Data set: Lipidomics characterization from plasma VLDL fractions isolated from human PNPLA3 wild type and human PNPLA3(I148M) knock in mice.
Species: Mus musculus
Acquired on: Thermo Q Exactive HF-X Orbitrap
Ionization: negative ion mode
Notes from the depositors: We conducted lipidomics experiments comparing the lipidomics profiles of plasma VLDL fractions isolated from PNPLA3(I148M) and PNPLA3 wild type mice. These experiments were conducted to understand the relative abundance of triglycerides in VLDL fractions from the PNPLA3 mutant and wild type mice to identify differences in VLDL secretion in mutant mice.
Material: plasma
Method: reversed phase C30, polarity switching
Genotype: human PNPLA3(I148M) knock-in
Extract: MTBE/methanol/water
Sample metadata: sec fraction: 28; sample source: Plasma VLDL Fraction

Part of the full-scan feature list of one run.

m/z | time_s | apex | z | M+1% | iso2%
668.842 | 498 | 1.0e5 | - | - | -
210.884 | 499 | 1.6e5 | - | - | -
248.937 | 499 | 1.4e5 | - | - | -
600.919 | 499 | 9.2e4 | - | - | -
376.068 | 499 | 7.8e4 | - | - | -
249.964 | 500 | 1.5e5 | - | - | -
604.852 | 501 | 2.6e5 | - | - | -
552.943 | 501 | 1.6e5 | - | - | -
634.881 | 501 | 1.4e5 | - | - | -
548.883 | 501 | 7.9e4 | - | - | -
618.868 | 502 | 3.0e5 | - | - | -
552.878 | 502 | 2.5e5 | - | - | -
470.939 | 502 | 2.4e5 | - | - | -
482.958 | 502 | 2.0e5 | - | - | -
484.955 | 502 | 1.8e5 | - | - | -
762.602 | 502 | 1.5e5 | 1 | 44 | -
472.936 | 502 | 1.5e5 | - | - | -
500.906 | 502 | 1.5e5 | - | - | -
514.922 | 502 | 1.4e5 | - | - | -
522.910 | 502 | 1.3e5 | - | - | -
456.898 | 502 | 1.2e5 | - | - | -
556.872 | 502 | 1.1e5 | - | - | -
396.892 | 502 | 1.1e5 | - | - | -
688.958 | 502 | 1.1e5 | - | - | -
486.952 | 502 | 1.0e5 | - | - | -
506.872 | 502 | 9.9e4 | - | - | -
542.855 | 502 | 9.5e4 | - | - | -
472.912 | 502 | 9.4e4 | - | - | -
262.075 | 502 | 9.2e4 | - | - | -
588.835 | 502 | 9.1e4 | - | - | -
736.586 | 502 | 9.0e4 | - | - | -
573.891 | 502 | 8.4e4 | - | - | -
346.997 | 502 | 8.1e4 | - | - | -
518.916 | 503 | 3.7e5 | - | - | -
502.903 | 503 | 3.5e5 | - | - | -
793.631 | 503 | 3.2e5 | 1 | 68 | -
516.919 | 503 | 3.2e5 | 1 | 27 | -
468.942 | 503 | 2.5e5 | - | - | -
554.874 | 503 | 2.4e5 | - | - | -
536.929 | 503 | 2.3e5 | 1 | 20 | -
